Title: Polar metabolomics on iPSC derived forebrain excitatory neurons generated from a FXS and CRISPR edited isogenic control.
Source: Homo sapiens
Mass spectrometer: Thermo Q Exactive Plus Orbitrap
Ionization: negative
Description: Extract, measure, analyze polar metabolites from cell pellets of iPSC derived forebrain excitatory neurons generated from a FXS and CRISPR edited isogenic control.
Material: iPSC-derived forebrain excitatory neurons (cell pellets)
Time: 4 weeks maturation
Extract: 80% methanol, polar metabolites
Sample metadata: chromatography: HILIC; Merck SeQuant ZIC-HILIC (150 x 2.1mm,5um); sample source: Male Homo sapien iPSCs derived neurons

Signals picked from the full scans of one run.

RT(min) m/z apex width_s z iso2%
12.85 93.033 4.4e5 12 - -
12.92 134.035 4.6e5 10 - -
12.94 107.035 2.3e6 14 - -
12.97 196.894 3.3e5 45 - -
13.02 106.040 4.6e6 17 - -
13.02 107.035 3.0e6 29 - -
13.02 78.958 9.8e5 9 - -
13.02 91.029 6.7e5 12 - -
13.02 130.086 4.7e5 12 - -
13.02 134.046 3.2e5 12 - -
13.02 76.969 2.7e5 106 - -
13.09 93.033 4.4e5 13 - -
13.21 83.024 7.5e5 29 - -
13.21 117.927 2.6e5 46 - -
13.23 106.040 3.8e6 10 - -
13.26 173.104 1.1e6 23 - -
13.26 131.081 2.7e5 23 - -
13.28 91.029 5.3e5 20 - -
13.31 106.040 3.8e6 6 - -
13.31 83.024 8.0e5 17 1 -
13.31 134.035 5.4e5 28 - -
13.40 80.964 3.0e5 49 - -
13.43 130.086 5.1e5 54 - -
13.43 93.033 4.2e5 20 - -
13.50 91.029 6.5e5 9 - -
13.55 120.056 4.9e5 81 1 -
13.57 82.040 2.8e5 81 - -
13.62 106.040 5.3e6 13 - -
13.62 107.035 3.3e6 28 - -
13.62 91.029 6.8e5 12 - -
13.62 121.051 6.5e5 61 1 -
13.62 134.035 6.1e5 30 - -
13.64 134.046 3.4e5 39 - -
13.74 121.051 4.8e5 9 - -
13.89 91.029 5.1e5 6 - -
13.89 121.051 4.6e5 13 1 -
13.89 93.033 4.2e5 9 - -
13.91 94.979 1.2e6 320 - -
13.91 134.046 3.4e5 25 - -
13.91 80.964 2.9e5 12 - -
13.94 76.969 2.9e5 67 - -
14.18 130.086 4.4e5 86 - -
14.20 106.040 5.7e6 26 - -
14.20 132.056 1.7e6 36 - -
14.20 91.029 8.0e5 25 1 -
14.20 134.035 7.7e5 22 - -
14.20 121.051 7.5e5 73 - -
14.20 120.056 5.9e5 23 - -
14.20 93.033 4.5e5 17 - -
14.32 83.024 1.1e6 28 - -
14.44 83.024 1.0e6 23 - -
14.44 91.029 7.4e5 7 1 -
14.47 145.051 1.6e6 38 - -
14.47 93.033 4.4e5 51 - -
14.59 78.958 6.8e5 15 - -
14.64 106.040 5.1e6 16 - -
14.71 134.046 3.6e5 19 - -
14.83 78.958 6.1e5 22 - -
14.83 134.046 3.4e5 6 1 -
14.95 83.024 9.9e5 20 1 -
14.98 106.040 4.9e6 23 - -
14.98 91.029 8.6e5 116 1 -
14.98 136.051 7.4e5 67 - -
14.98 134.035 6.7e5 52 - -
15.00 134.046 3.6e5 7 - -
15.12 134.046 3.4e5 6 - -
15.19 83.024 8.3e5 7 - -
15.19 93.033 4.2e5 17 - -
15.22 106.040 4.6e6 9 - -
15.27 78.958 5.6e5 19 - -
15.31 134.894 2.7e5 61 - -
15.34 106.040 6.1e6 19 - -
15.34 83.024 1.2e6 7 1 -
15.34 121.051 6.9e5 23 - -
15.34 82.028 5.7e5 148 - -
15.34 107.024 5.2e5 54 - -
15.44 134.046 3.4e5 7 - -
15.58 107.035 1.8e6 6 - -
15.61 78.958 4.9e5 58 - -
15.70 134.046 3.4e5 12 - -
15.70 134.894 2.8e5 48 - -
15.80 106.040 5.5e6 26 - -
15.80 94.003 2.5e5 9 - -
16.14 106.040 4.5e6 12 - -
16.19 83.024 1.3e6 61 1 -
16.36 106.040 3.9e6 17 - -
16.38 134.046 3.6e5 22 - -
